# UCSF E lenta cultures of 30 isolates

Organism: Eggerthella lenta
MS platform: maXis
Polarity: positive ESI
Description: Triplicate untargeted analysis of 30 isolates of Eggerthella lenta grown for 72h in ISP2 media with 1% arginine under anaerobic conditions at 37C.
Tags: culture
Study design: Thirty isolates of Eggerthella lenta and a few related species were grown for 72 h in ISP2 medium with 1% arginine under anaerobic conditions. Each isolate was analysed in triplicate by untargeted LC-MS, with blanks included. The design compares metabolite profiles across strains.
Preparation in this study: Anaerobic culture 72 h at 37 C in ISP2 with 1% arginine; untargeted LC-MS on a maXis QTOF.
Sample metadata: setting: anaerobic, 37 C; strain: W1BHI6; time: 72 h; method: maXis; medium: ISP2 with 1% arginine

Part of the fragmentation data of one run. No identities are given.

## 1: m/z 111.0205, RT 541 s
'79.000': 20
'79.997': 14
'83.939': 4
'83.998': 14
'84.993': 3
'88.004': 69
'89.003': 11
'95.023': 3
'97.010': 100
'98.002': 19
'99.000': 12
'99.061': 5
'99.897': 4
'100.011': 9
'101.010': 7
'106.015': 14
'107.014': 14
'109.019': 16

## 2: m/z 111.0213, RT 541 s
'79.000': 60
'79.996': 24
'82.996': 4
'83.051': 5
'83.994': 11
'88.005': 53
'88.061': 5
'89.003': 19
'97.010': 100
'98.005': 31
'98.960': 4
'99.001': 8
'100.011': 16
'101.009': 6
'106.013': 15
'107.012': 10
'109.021': 7
'111.023': 5

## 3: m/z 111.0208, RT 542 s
'78.999': 45
'79.998': 9
'82.064': 5
'83.997': 5
'84.996': 5
'88.004': 89
'89.003': 15
'93.001': 15
'93.070': 5
'97.010': 100
'98.005': 15
'100.016': 5
'101.011': 10
'102.962': 5
'106.016': 47
'107.015': 4
'107.139': 5
'109.021': 16

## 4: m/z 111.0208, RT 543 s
'79.000': 29
'79.998': 5
'83.998': 13
'88.006': 66
'89.003': 40
'93.003': 5
'95.873': 7
'97.010': 100
'98.005': 16
'98.100': 2
'98.998': 11
'100.012': 11
'101.014': 8
'105.012': 4
'106.014': 7
'107.013': 17
'109.019': 4
'111.018': 11

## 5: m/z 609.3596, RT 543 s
'80.024': 9
'123.042': 15
'123.116': 7
'137.061': 6
'138.066': 6
'139.076': 10
'151.147': 8
'181.086': 8
'197.081': 11
'285.128': 9
'287.160': 6
'323.155': 7
'327.133': 6
'329.154': 7
'607.300': 7
'607.358': 9
'607.486': 6
'609.360': 100

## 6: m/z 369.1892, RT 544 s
'95.087': 24
'99.044': 40
'111.079': 21
'111.118': 20
'113.058': 19
'121.061': 22
'123.041': 37
'164.081': 17
'181.087': 26
'193.087': 21
'209.085': 31
'211.098': 32
'237.109': 19
'253.099': 20
'295.157': 21
'367.177': 20
'367.210': 39
'369.185': 100

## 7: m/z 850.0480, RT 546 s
'123.042': 9
'123.080': 9
'127.077': 7
'137.060': 6
'175.989': 6
'180.069': 5
'181.085': 5
'210.920': 6
'221.122': 6
'248.917': 10
'255.120': 8
'297.932': 7
'415.183': 5
'429.218': 7
'455.228': 6
'675.972': 12
'807.998': 100
'809.003': 22

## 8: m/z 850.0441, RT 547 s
'81.071': 8
'123.046': 17
'137.062': 11
'163.951': 8
'164.961': 10
'209.081': 9
'212.918': 12
'227.927': 10
'228.914': 8
'245.940': 8
'320.924': 7
'329.157': 12
'427.195': 7
'458.202': 7
'655.962': 7
'807.999': 100
'809.012': 14
'850.048': 12

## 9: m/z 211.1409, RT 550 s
'83.050': 50
'86.098': 100
'95.054': 62
'98.061': 88
'112.082': 50
'115.963': 38
'123.086': 43
'133.105': 43
'135.083': 66
'137.056': 55
'139.077': 53
'144.067': 49
'151.116': 54
'168.079': 42
'182.088': 46
'183.151': 62
'186.077': 54
'193.122': 43

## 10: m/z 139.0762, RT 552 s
'83.049': 8
'83.085': 8
'98.961': 8
'99.046': 11
'103.046': 4
'112.051': 7
'116.972': 15
'121.079': 8
'121.092': 8
'122.094': 9
'123.081': 7
'126.973': 8
'139.077': 100

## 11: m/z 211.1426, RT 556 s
'93.070': 8
'94.076': 7
'95.052': 6
'104.030': 9
'105.071': 8
'109.067': 12
'110.105': 10
'113.063': 6
'123.082': 17
'136.086': 8
'145.069': 7
'150.065': 9
'151.100': 18
'169.095': 10
'177.130': 7
'194.087': 12
'194.130': 9
'211.146': 100

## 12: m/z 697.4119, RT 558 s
'105.001': 12
'107.089': 5
'111.063': 5
'123.083': 5
'135.982': 8
'163.077': 7
'181.081': 5
'183.066': 5
'209.083': 5
'221.079': 6
'237.149': 5
'309.136': 10
'311.294': 17
'312.297': 6
'381.191': 5
'694.417': 5
'695.370': 6
'697.412': 100

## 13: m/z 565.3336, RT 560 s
'97.100': 5
'100.120': 5
'123.043': 9
'123.082': 10
'133.101': 5
'151.037': 4
'179.065': 5
'184.072': 6
'217.104': 7
'271.114': 4
'297.136': 5
'308.294': 4
'329.163': 6
'358.152': 6
'519.338': 5
'563.351': 5
'563.435': 4
'565.333': 100

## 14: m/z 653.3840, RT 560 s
'97.067': 9
'99.118': 10
'113.065': 8
'123.044': 12
'137.099': 7
'139.076': 9
'177.091': 7
'181.084': 9
'183.065': 7
'197.079': 17
'237.152': 8
'255.120': 14
'275.079': 8
'329.156': 21
'463.236': 8
'651.327': 12
'651.476': 7
'653.394': 100

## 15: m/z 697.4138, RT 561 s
'97.064': 10
'99.041': 7
'109.097': 6
'123.042': 13
'123.082': 12
'151.146': 7
'165.095': 6
'181.082': 7
'193.083': 12
'195.098': 6
'207.101': 6
'232.055': 5
'255.124': 6
'305.169': 6
'311.295': 10
'421.312': 5
'695.331': 8
'697.415': 100

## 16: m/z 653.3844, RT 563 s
'95.086': 8
'97.064': 7
'113.060': 6
'123.043': 10
'123.080': 6
'137.095': 7
'137.134': 5
'155.069': 6
'175.114': 5
'197.076': 7
'235.130': 6
'251.127': 5
'255.121': 6
'263.167': 5
'277.150': 5
'295.123': 5
'381.182': 6
'653.386': 100

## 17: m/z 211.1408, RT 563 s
'85.067': 36
'93.074': 33
'98.062': 56
'110.067': 32
'111.082': 79
'133.101': 33
'136.124': 31
'150.065': 70
'151.062': 30
'151.114': 100
'153.000': 21
'153.069': 26
'154.072': 32
'167.157': 25
'168.076': 50
'169.127': 40
'183.152': 45
'195.099': 29

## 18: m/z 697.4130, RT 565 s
'83.085': 9
'85.066': 8
'105.001': 13
'107.085': 7
'111.118': 11
'123.042': 11
'123.082': 14
'141.092': 7
'163.079': 9
'197.076': 7
'223.095': 7
'253.113': 7
'311.291': 10
'343.168': 7
'419.191': 7
'429.305': 12
'695.324': 11
'697.415': 100

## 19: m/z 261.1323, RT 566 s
'101.061': 5
'121.104': 13
'123.081': 13
'145.103': 5
'149.095': 5
'153.091': 5
'159.083': 7
'183.101': 7
'190.074': 5
'195.988': 4
'197.053': 4
'197.161': 7
'202.120': 4
'207.119': 6
'228.110': 5
'231.915': 6
'251.128': 5
'261.132': 100

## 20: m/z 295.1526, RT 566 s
'111.045': 20
'123.040': 15
'123.084': 26
'125.025': 24
'133.067': 15
'137.095': 26
'138.143': 21
'145.099': 16
'173.095': 16
'181.089': 16
'193.086': 28
'221.121': 16
'235.122': 20
'237.107': 43
'244.142': 23
'274.099': 21
'279.234': 36
'295.153': 100

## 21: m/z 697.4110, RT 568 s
'83.086': 9
'97.064': 5
'105.000': 7
'113.059': 5
'123.045': 9
'125.061': 6
'137.058': 7
'155.109': 5
'181.085': 8
'198.087': 8
'255.119': 8
'267.115': 6
'283.117': 5
'311.299': 12
'491.257': 5
'695.354': 10
'695.407': 11
'697.415': 100

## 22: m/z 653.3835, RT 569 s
'95.088': 7
'109.100': 6
'121.103': 5
'123.044': 13
'138.061': 6
'177.129': 5
'183.065': 7
'211.094': 5
'235.092': 5
'311.148': 5
'329.164': 9
'345.145': 5
'353.156': 6
'381.186': 5
'650.439': 6
'651.289': 7
'651.319': 9
'653.388': 100

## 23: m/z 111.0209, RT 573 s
'78.999': 87
'79.996': 16
'83.997': 7
'84.946': 6
'84.992': 8
'88.005': 100
'89.002': 58
'90.000': 6
'91.005': 8
'92.003': 10
'93.001': 7
'97.010': 80
'98.007': 32
'98.962': 11
'100.015': 7
'106.014': 32
'107.012': 8
'109.020': 10

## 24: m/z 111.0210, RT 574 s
'77.039': 3
'79.000': 28
'79.997': 10
'83.997': 15
'84.057': 4
'88.005': 99
'89.003': 17
'91.013': 3
'93.002': 9
'97.010': 100
'98.003': 18
'98.123': 3
'98.962': 3
'100.012': 16
'101.009': 11
'106.015': 25
'109.018': 10
'111.023': 4

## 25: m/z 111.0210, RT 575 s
'78.999': 25
'79.997': 10
'84.946': 5
'84.998': 5
'88.005': 100
'89.004': 19
'90.001': 3
'91.007': 5
'91.051': 3
'93.002': 3
'94.000': 3
'95.086': 3
'97.010': 56
'98.007': 26
'100.012': 5
'106.016': 32
'107.016': 4
'109.018': 17

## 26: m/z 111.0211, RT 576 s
'79.000': 42
'79.997': 5
'82.935': 3
'83.050': 3
'83.998': 5
'84.995': 3
'88.005': 100
'89.004': 11
'97.011': 86
'97.108': 4
'97.955': 2
'98.001': 22
'100.013': 15
'101.009': 5
'105.891': 3
'106.016': 26
'107.013': 3
'109.022': 7

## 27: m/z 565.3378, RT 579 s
'83.086': 11
'86.094': 7
'88.038': 6
'109.099': 10
'113.063': 9
'123.044': 10
'135.080': 8
'169.090': 6
'179.071': 6
'197.076': 7
'281.296': 9
'282.278': 14
'283.118': 7
'309.327': 8
'310.309': 9
'563.316': 9
'563.378': 7
'565.334': 100

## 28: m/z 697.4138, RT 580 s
'89.061': 9
'97.068': 7
'99.046': 6
'104.999': 6
'109.103': 11
'123.045': 12
'123.081': 12
'137.095': 7
'167.069': 6
'179.069': 6
'181.089': 6
'181.124': 5
'193.084': 7
'255.123': 7
'343.179': 6
'397.179': 6
'694.500': 6
'697.414': 100

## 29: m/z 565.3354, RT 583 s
'85.103': 8
'97.065': 11
'99.045': 8
'99.080': 16
'109.063': 8
'109.100': 7
'120.081': 8
'123.043': 7
'137.055': 7
'165.056': 7
'179.103': 7
'197.079': 10
'237.112': 11
'282.279': 18
'310.311': 12
'519.335': 7
'563.275': 7
'565.338': 100

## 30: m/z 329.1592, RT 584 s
'95.049': 15
'97.068': 13
'99.044': 21
'123.081': 21
'137.056': 12
'139.075': 10
'153.091': 11
'155.070': 13
'169.088': 11
'179.108': 12
'183.066': 18
'197.080': 16
'245.889': 18
'255.127': 14
'263.895': 11
'264.897': 11
'327.210': 12
'329.158': 100

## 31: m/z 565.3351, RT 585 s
'83.087': 5
'85.028': 6
'95.086': 9
'97.066': 5
'101.061': 5
'119.085': 7
'123.043': 11
'123.080': 5
'151.155': 5
'166.088': 5
'169.093': 5
'249.146': 5
'271.117': 5
'271.143': 4
'299.320': 5
'310.310': 6
'563.357': 5
'565.334': 100

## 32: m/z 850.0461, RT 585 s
'101.061': 6
'111.080': 12
'113.061': 10
'123.080': 7
'191.071': 6
'229.926': 5
'236.960': 5
'241.022': 7
'245.938': 6
'319.933': 7
'401.206': 6
'543.966': 6
'563.957': 7
'583.980': 7
'675.974': 8
'808.004': 100
'809.003': 19
'810.004': 7

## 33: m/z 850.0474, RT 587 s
'123.083': 6
'209.078': 5
'212.918': 10
'227.926': 6
'228.914': 7
'245.936': 13
'248.923': 7
'267.122': 8
'359.952': 5
'431.949': 5
'475.305': 6
'533.251': 7
'543.956': 9
'563.970': 8
'675.984': 11
'807.999': 100
'809.010': 23
'850.054': 15

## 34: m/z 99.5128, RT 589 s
'83.085': 22
'83.998': 28
'88.006': 100
'89.006': 41
'97.011': 90
'97.999': 26

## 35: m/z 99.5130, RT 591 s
'79.000': 32
'83.088': 35
'83.996': 33
'89.006': 65
'97.012': 38
'98.008': 100

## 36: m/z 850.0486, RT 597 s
'99.042': 8
'123.046': 8
'132.997': 5
'137.058': 6
'153.090': 5
'165.942': 5
'197.080': 8
'225.932': 7
'227.928': 7
'228.909': 8
'245.944': 9
'248.917': 6
'431.943': 5
'543.956': 6
'675.985': 16
'808.002': 100
'809.001': 17
'809.998': 5

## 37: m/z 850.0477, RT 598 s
'109.104': 7
'123.042': 11
'123.079': 6
'137.133': 4
'175.988': 4
'181.079': 4
'195.099': 7
'209.080': 5
'228.912': 5
'245.944': 6
'248.915': 6
'300.929': 6
'432.929': 4
'442.245': 5
'543.966': 5
'675.988': 7
'807.999': 100
'808.999': 16

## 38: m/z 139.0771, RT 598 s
'83.051': 11
'93.071': 8
'110.103': 9
'113.097': 13
'115.965': 7
'121.090': 19
'123.080': 8
'139.076': 100

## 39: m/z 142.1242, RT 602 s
'84.089': 11
'86.060': 7
'87.091': 10
'95.075': 6
'97.082': 6
'99.095': 11
'99.972': 5
'100.116': 11
'111.056': 9
'115.966': 11
'131.962': 15
'142.124': 100
